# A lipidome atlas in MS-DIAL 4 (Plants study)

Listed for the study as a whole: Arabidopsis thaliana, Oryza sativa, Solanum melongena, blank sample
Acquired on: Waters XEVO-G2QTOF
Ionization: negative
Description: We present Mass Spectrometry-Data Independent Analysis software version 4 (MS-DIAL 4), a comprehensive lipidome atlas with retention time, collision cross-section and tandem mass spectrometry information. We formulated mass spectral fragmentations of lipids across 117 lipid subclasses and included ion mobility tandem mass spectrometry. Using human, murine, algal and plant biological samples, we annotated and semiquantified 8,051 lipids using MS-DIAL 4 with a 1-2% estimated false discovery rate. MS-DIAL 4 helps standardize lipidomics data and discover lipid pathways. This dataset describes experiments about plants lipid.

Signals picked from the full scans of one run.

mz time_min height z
900.552 5.03 3.7e2 -
691.428 5.03 3.5e2 1
955.627 5.03 3.3e2 -
226.902 5.03 2.6e2 -
879.654 5.05 4.2e2 -
996.551 5.06 2.8e2 -
999.501 5.07 7.0e2 -
828.640 5.07 5.7e2 -
840.585 5.07 3.8e2 -
123.060 5.07 2.8e2 -
856.620 5.07 2.7e2 -
106.042 5.07 2.5e2 -
124.052 5.08 6.6e2 -
697.477 5.08 6.0e2 -
245.949 5.08 3.1e2 -
762.634 5.08 2.6e2 -
144.925 5.09 4.5e2 -
672.459 5.09 4.2e2 -
999.540 5.09 3.7e2 -
1001.536 5.09 3.0e2 -
828.654 5.09 6.1e2 -
943.645 5.09 3.4e2 -
841.593 5.09 3.2e2 -
985.528 5.09 2.5e2 -
926.617 5.10 7.0e2 1
136.052 5.10 3.8e2 -
912.686 5.10 3.6e2 -
900.654 5.10 3.4e2 -
1013.555 5.10 3.3e2 -
990.640 5.10 4.1e2 -
106.039 5.10 4.0e2 -
125.035 5.10 3.0e2 -
944.516 5.10 3.0e2 -
1005.503 5.10 3.0e2 -
115.920 5.10 2.9e2 -
219.843 5.10 2.6e2 -
900.534 5.10 2.5e2 -
1068.511 5.11 6.8e2 1
1067.503 5.11 6.1e2 -
802.578 5.11 5.8e2 -
637.504 5.11 5.1e2 -
1021.507 5.11 4.9e2 -
1011.542 5.11 4.6e2 -
142.883 5.11 3.5e2 -
156.980 5.11 3.1e2 -
627.474 5.11 5.2e2 -
952.517 5.11 5.2e2 -
197.810 5.11 4.6e2 -
231.928 5.11 4.1e2 -
1043.682 5.11 3.3e2 -
984.556 5.11 2.6e2 -
959.500 5.12 5.7e2 -
691.423 5.12 4.3e2 -
943.509 5.12 3.4e2 -
134.895 5.12 2.6e2 -
956.533 5.12 5.9e2 -
1021.484 5.12 4.7e2 -
144.882 5.12 4.6e2 -
868.637 5.12 3.8e2 -
828.634 5.13 6.2e2 -
988.647 5.13 5.6e2 -
629.479 5.13 2.5e2 -
999.520 5.13 6.2e2 -
691.438 5.13 3.8e2 -
187.943 5.13 3.7e2 -
762.628 5.13 3.4e2 -
1040.695 5.13 3.2e2 -
134.039 5.13 2.7e2 -
815.558 5.13 2.6e2 -
959.482 5.14 7.2e2 -
973.529 5.14 5.3e2 -
819.554 5.14 3.4e2 -
255.826 5.14 3.4e2 -
200.856 5.14 2.9e2 -
692.434 5.14 2.8e2 -
1011.566 5.14 2.7e2 -
116.928 5.14 3.2e2 -
819.583 5.14 2.9e2 -
257.819 5.14 2.7e2 -
1113.496 5.14 2.7e2 -
844.606 5.14 5.4e2 -
1000.522 5.14 3.7e2 -
144.926 5.14 3.3e2 -
670.454 5.14 2.8e2 -
855.593 5.15 5.1e2 -
1022.485 5.15 3.3e2 -
696.470 5.16 6.0e2 -
983.528 5.16 3.8e2 -
1037.518 5.16 3.6e2 -
800.570 5.16 4.6e2 -
199.805 5.16 3.7e2 -
137.035 5.16 2.7e2 -
122.031 5.17 4.2e2 -
961.488 5.17 3.8e2 -
987.506 5.17 5.5e2 -
694.456 5.17 5.2e2 -
861.626 5.17 3.9e2 -
723.530 5.17 3.8e2 -
626.549 5.17 3.8e2 -
627.467 5.17 3.2e2 -
846.662 5.17 2.5e2 -
221.845 5.17 2.5e2 -
101.934 5.18 6.0e2 -
960.497 5.18 5.7e2 -
219.846 5.18 5.1e2 -
646.556 5.18 3.1e2 -
123.056 5.18 4.8e2 -
150.068 5.18 2.7e2 -
255.826 5.19 4.5e2 -
814.563 5.19 4.4e2 -
865.618 5.19 3.4e2 -
883.540 5.19 7.1e2 1
855.605 5.19 4.6e2 -
691.434 5.19 2.8e2 -
120.058 5.19 2.5e2 -
106.041 5.19 4.4e2 -
231.932 5.19 3.0e2 -
781.573 5.19 2.7e2 -
195.813 5.20 4.5e2 -
1085.481 5.21 4.8e2 1
1021.479 5.21 4.5e2 -
257.822 5.21 3.8e2 -
991.509 5.22 7.0e2 -
1021.570 5.22 4.8e2 -
1076.586 5.22 4.4e2 -
1060.575 5.22 4.2e2 -
812.572 5.22 3.5e2 -
1048.568 5.22 2.7e2 -
1011.482 5.22 2.6e2 -
1037.462 5.24 6.6e2 -
1074.597 5.26 6.6e2 -
1000.560 5.26 3.9e2 1
935.524 5.26 3.7e2 -
1096.468 5.26 3.6e2 -
1057.598 5.26 2.9e2 -
1079.417 5.28 7.2e2 -
992.515 5.28 6.4e2 -
134.895 5.28 5.9e2 -
973.551 5.28 3.5e2 -
1098.474 5.30 4.7e2 -
1056.503 5.30 3.0e2 -
1022.521 5.33 6.4e2 -
320.717 5.33 5.5e2 -
322.722 5.33 3.1e2 -
967.550 5.33 2.7e2 -
1020.550 5.36 4.9e2 1
962.560 5.36 4.6e2 -
1050.532 5.36 4.4e2 -
1032.560 5.36 3.3e2 -
957.685 5.38 4.2e2 -
930.516 5.38 2.6e2 -
694.456 5.40 4.2e2 -
200.857 5.40 3.5e2 -
854.578 5.40 3.5e2 -
806.652 5.40 2.8e2 -
136.050 5.41 5.4e2 -
134.034 5.41 4.3e2 -
799.592 5.41 4.1e2 -
784.572 5.41 3.1e2 -
231.931 5.42 5.4e2 -
670.601 5.42 3.6e2 -
654.608 5.42 3.1e2 -
106.040 5.42 4.1e2 -
672.471 5.42 3.3e2 1
827.618 5.42 6.3e2 -
781.630 5.42 2.8e2 -
101.933 5.43 5.7e2 -
697.488 5.43 5.3e2 -
702.619 5.43 4.8e2 -
123.056 5.43 4.5e2 -
800.566 5.43 4.4e2 -
148.050 5.43 3.6e2 -
817.589 5.43 2.8e2 -
799.576 5.43 5.6e2 -
816.599 5.43 5.6e2 1
843.602 5.43 5.4e2 -
764.608 5.43 4.5e2 -
969.528 5.43 2.5e2 -
982.543 5.44 2.8e2 -
693.453 5.44 7.2e2 -
801.605 5.44 5.0e2 -
955.546 5.44 3.2e2 -
795.593 5.45 5.2e2 -
882.620 5.45 4.1e2 -
854.604 5.45 3.0e2 -
124.049 5.45 4.5e2 -
842.599 5.45 7.2e2 -
827.606 5.45 6.0e2 -
698.481 5.45 2.9e2 -
928.519 5.46 5.8e2 -
783.597 5.46 4.4e2 -
144.925 5.46 3.4e2 -
144.877 5.47 5.3e2 -
195.809 5.47 5.0e2 -
968.581 5.47 4.6e2 -
987.659 5.47 2.8e2 -
830.623 5.47 2.7e2 -
116.929 5.47 2.7e2 -
255.819 5.47 2.5e2 -
938.657 5.48 6.8e2 1
